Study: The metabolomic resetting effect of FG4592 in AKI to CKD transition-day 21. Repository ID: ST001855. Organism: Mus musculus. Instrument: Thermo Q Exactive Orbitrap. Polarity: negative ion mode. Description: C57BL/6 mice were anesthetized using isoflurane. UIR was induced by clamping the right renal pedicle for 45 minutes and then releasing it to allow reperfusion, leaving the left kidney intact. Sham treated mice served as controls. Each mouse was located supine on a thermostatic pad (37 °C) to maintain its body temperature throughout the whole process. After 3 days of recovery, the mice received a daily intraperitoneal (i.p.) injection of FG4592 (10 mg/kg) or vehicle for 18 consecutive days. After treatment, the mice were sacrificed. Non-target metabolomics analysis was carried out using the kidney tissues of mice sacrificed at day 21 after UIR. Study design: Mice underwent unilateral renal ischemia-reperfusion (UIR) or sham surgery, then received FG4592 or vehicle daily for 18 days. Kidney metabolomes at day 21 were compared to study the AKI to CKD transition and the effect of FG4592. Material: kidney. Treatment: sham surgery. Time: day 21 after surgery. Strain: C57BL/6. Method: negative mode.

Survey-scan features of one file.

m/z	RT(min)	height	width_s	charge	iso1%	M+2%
146.922	5.86	9.6e4	149	-	-	-
190.928	5.86	5.6e4	201	-	-	-
116.070	5.88	5.3e5	46	-	-	-
186.113	5.88	2.9e5	7	1	10	-
260.151	5.88	2.0e5	5	1	12	-
421.184	5.88	1.5e5	5	1	22	-
181.991	5.88	1.2e5	5	-	-	-
307.124	5.88	1.0e5	8	-	-	-
257.151	5.88	3.4e4	4	-	-	-
161.035	5.88	3.1e4	26	-	-	-
87.007	5.88	4.5e5	5	-	-	-
137.023	5.88	2.7e5	9	-	-	-
142.050	5.88	2.6e5	2	-	-	-
148.918	5.88	4.8e4	99	-	-	-
202.072	5.89	2.8e4	5	-	-	-
500.910	5.89	2.6e4	7	-	-	-
212.092	5.90	4.2e4	7	-	-	-
210.077	5.90	4.0e4	9	-	-	-
362.921	5.91	7.2e4	5	-	-	-
249.008	5.91	5.9e4	5	-	-	-
451.860	5.91	4.8e4	6	-	-	-
221.093	5.91	4.5e4	4	-	-	-
286.974	5.91	5.3e5	6	1	11	62
385.946	5.91	4.7e5	6	1	9	89
422.876	5.91	1.8e5	6	1	20	105
249.063	5.91	1.1e5	4	-	-	-
426.870	5.91	6.8e4	6	-	-	-
324.927	5.91	5.5e4	6	-	-	-
290.968	5.91	5.2e4	6	-	-	-
324.931	5.91	4.8e4	5	-	-	-
195.040	5.91	4.0e4	5	-	-	-
204.070	5.91	3.1e4	3	-	-	-
330.167	5.91	2.6e4	3	-	-	-
652.900	5.92	4.2e5	4	1	18	26
405.873	5.92	2.3e5	6	1	17	85
360.924	5.92	1.7e5	6	-	-	-
389.940	5.92	1.6e5	6	-	-	-
498.913	5.92	7.8e4	7	-	-	-
409.867	5.92	6.7e4	6	-	-	-
225.113	5.92	6.3e4	8	-	-	-
390.937	5.92	5.5e4	6	1	33	103
406.912	5.92	5.2e4	6	-	-	-
324.968	5.92	4.4e4	5	-	-	-
452.908	5.92	3.0e4	4	-	-	-
410.906	5.92	2.9e4	5	-	-	-
158.063	5.92	2.9e4	3	-	-	-
656.893	5.92	2.8e4	3	-	-	-
220.061	5.93	1.4e5	4	-	-	-
358.927	5.93	1.4e5	6	-	-	-
292.120	5.93	9.4e4	6	1	21	-
525.976	5.93	7.4e4	4	-	-	-
496.916	5.93	7.3e4	6	-	-	-
408.909	5.93	6.5e4	6	-	-	-
449.863	5.93	4.8e4	6	-	-	-
527.973	5.94	7.1e4	3	-	-	-
529.970	5.94	2.9e4	3	-	-	-
495.120	5.95	8.4e4	5	-	-	-
241.119	5.95	7.8e4	6	-	-	-
156.936	5.96	3.9e4	6	-	-	-
348.087	5.96	3.2e4	5	-	-	-
363.114	5.96	3.0e4	6	-	-	-
256.119	5.96	3.5e4	7	-	-	-
363.167	5.97	5.5e4	5	-	-	-
194.910	5.97	3.6e4	8	-	-	-
230.013	5.97	3.1e4	4	-	-	-
399.145	5.97	2.9e4	4	-	-	-
401.241	5.99	2.6e4	3	-	-	-
144.044	6.00	4.1e5	6	-	-	-
324.073	6.00	8.3e4	3	-	-	-
229.156	6.00	3.0e4	4	-	-	-
233.012	6.00	4.2e5	5	1	8	-
137.023	6.00	2.6e5	8	-	-	-
132.867	6.00	1.3e5	5	-	-	-
164.034	6.00	9.6e4	35	-	-	-
134.864	6.00	7.2e4	5	-	-	-
415.173	6.00	5.0e4	4	-	-	-
136.862	6.00	4.4e4	4	-	-	-
194.924	6.00	4.1e4	85	-	-	-
252.088	6.01	1.5e5	4	-	-	-
192.928	6.01	9.6e4	162	-	-	-
782.136	6.01	5.1e4	4	1	43	-
436.122	6.01	4.6e4	4	-	-	-
409.103	6.02	3.8e4	4	-	-	-
122.023	6.05	5.0e5	22	-	-	-
116.034	6.05	2.0e5	13	-	-	-
124.021	6.05	1.7e5	5	-	-	-
271.076	6.05	1.5e5	4	-	-	-
222.077	6.05	5.3e4	6	-	-	-
335.136	6.05	3.5e4	11	-	-	-
201.113	6.06	3.0e5	8	1	12	-
168.011	6.06	6.2e4	5	-	-	-
293.115	6.06	5.7e4	3	-	-	-
214.108	6.06	3.8e4	15	-	-	-
240.871	6.06	3.7e4	19	-	-	-
215.876	6.06	3.0e4	15	-	-	-
116.070	6.07	5.3e5	12	-	-	-
137.023	6.07	2.6e5	3	-	-	-
87.130	6.07	1.4e5	3	-	-	-
261.008	6.07	1.0e5	5	-	-	-
177.902	6.07	7.8e4	15	-	-	-
87.128	6.07	7.1e4	3	-	-	-
369.134	6.07	5.7e4	5	-	-	-
263.068	6.07	4.8e4	3	-	-	-
343.995	6.07	4.8e4	6	-	-	-
868.105	6.07	3.2e4	3	-	-	-
299.044	6.07	2.8e4	3	-	-	-
326.064	6.07	2.6e4	3	-	-	-
806.134	6.08	1.2e5	5	1	32	-
387.121	6.08	4.7e4	12	-	-	-
218.049	6.08	4.2e4	12	-	-	-
195.913	6.08	3.6e4	7	-	-	-
261.088	6.08	3.1e4	15	-	-	-
153.022	6.08	3.0e4	5	-	-	-
87.007	6.09	4.7e5	9	-	-	-
217.017	6.09	2.9e5	5	1	8	-
421.184	6.09	6.6e4	5	-	-	-
235.072	6.09	2.7e4	6	-	-	-
149.993	6.09	4.2e5	28	-	-	-
273.892	6.09	1.7e5	15	-	-	-
464.189	6.09	7.2e4	3	1	31	-
424.123	6.09	3.8e4	4	-	-	-
316.891	6.09	2.6e4	18	-	-	-
310.116	6.10	1.2e5	4	-	-	-
90.932	6.10	4.6e4	75	-	-	-
208.061	6.12	3.3e5	5	-	-	-
243.124	6.12	3.8e4	30	-	-	-
253.069	6.12	2.8e4	3	-	-	-
229.155	6.13	3.4e4	4	-	-	-
258.135	6.13	4.2e4	4	-	-	-
164.071	6.14	5.7e5	3	-	-	-
266.079	6.14	5.2e4	4	-	-	-
152.001	6.14	3.5e4	16	-	-	-
184.097	6.15	4.9e5	5	1	11	-
91.002	6.15	1.6e5	250	-	-	-
145.050	6.15	1.5e5	105	1	8	-
109.028	6.15	4.5e4	10	-	-	-
140.107	6.15	4.2e4	5	-	-	-
227.140	6.16	1.1e5	20	1	18	-
244.065	6.16	3.6e4	8	-	-	-
291.019	6.16	3.1e4	3	-	-	-
170.081	6.17	3.6e5	3	1	10	-
359.126	6.17	8.2e4	7	1	18	-
137.023	6.17	2.7e5	6	-	-	-
253.120	6.18	2.8e5	3	1	11	-
238.076	6.18	3.5e4	3	-	-	-
204.923	6.20	1.8e5	5	-	-	-
206.920	6.20	1.7e5	5	-	-	-
292.123	6.20	9.3e4	5	-	-	-
238.108	6.20	3.4e4	5	-	-	-
285.056	6.20	2.7e4	4	-	-	-
319.140	6.21	3.2e5	4	1	15	-
133.013	6.21	2.3e5	2	-	-	-
208.917	6.21	5.4e4	6	-	-	-
120.011	6.21	2.7e4	6	-	-	-
87.007	6.21	4.8e5	8	-	-	-
149.023	6.21	8.6e4	14	-	-	-
213.879	6.21	7.7e4	15	-	-	-
209.989	6.22	6.8e4	6	-	-	-
274.891	6.22	3.6e4	16	-	-	-
421.184	6.23	1.7e5	5	1	21	-
238.870	6.23	3.0e4	18	-	-	-
87.007	6.24	4.5e5	4	-	-	-
137.023	6.24	3.3e5	23	-	-	-
358.199	6.24	5.2e4	5	-	-	-
248.006	6.24	4.7e4	4	-	-	-
272.060	6.24	3.6e4	5	-	-	-
192.052	6.25	3.8e4	4	-	-	-
252.037	6.25	1.2e5	4	-	-	-
254.103	6.26	1.1e5	4	-	-	-
274.040	6.26	3.6e4	4	-	-	-
438.138	6.26	3.5e4	2	-	-	-
443.168	6.27	2.6e5	3	1	20	-
247.028	6.27	1.6e5	4	-	-	-
270.135	6.27	4.9e4	4	-	-	-
177.066	6.27	3.6e4	5	-	-	-
191.019	6.27	3.2e4	8	-	-	-
284.162	6.27	3.0e4	6	-	-	-
287.044	6.27	2.8e4	5	-	-	-
263.039	6.27	2.7e4	4	-	-	-
415.221	6.27	2.6e4	4	-	-	-
407.173	6.29	4.8e5	3	1	27	-
429.155	6.29	3.4e5	3	1	25	-
405.225	6.29	3.1e5	4	-	-	-
271.071	6.29	2.7e5	4	-	-	-
195.050	6.29	2.4e5	6	-	-	-
116.049	6.29	2.3e5	3	-	-	-
259.018	6.29	1.8e5	3	-	-	-
204.079	6.29	1.4e5	3	-	-	-
303.008	6.29	1.4e5	3	-	-	-
249.088	6.29	1.3e5	4	-	-	-
238.085	6.29	1.3e5	4	-	-	-
302.034	6.29	1.2e5	4	-	-	-
142.065	6.29	1.1e5	4	-	-	-
175.024	6.29	1.0e5	7	-	-	-
250.072	6.29	1.0e5	4	-	-	-
261.042	6.29	8.8e4	4	-	-	-
667.184	6.29	7.7e4	3	-	-	-
333.041	6.29	7.2e4	4	-	-	-
158.118	6.29	6.4e4	4	-	-	-
124.006	6.29	5.9e4	4	-	-	-
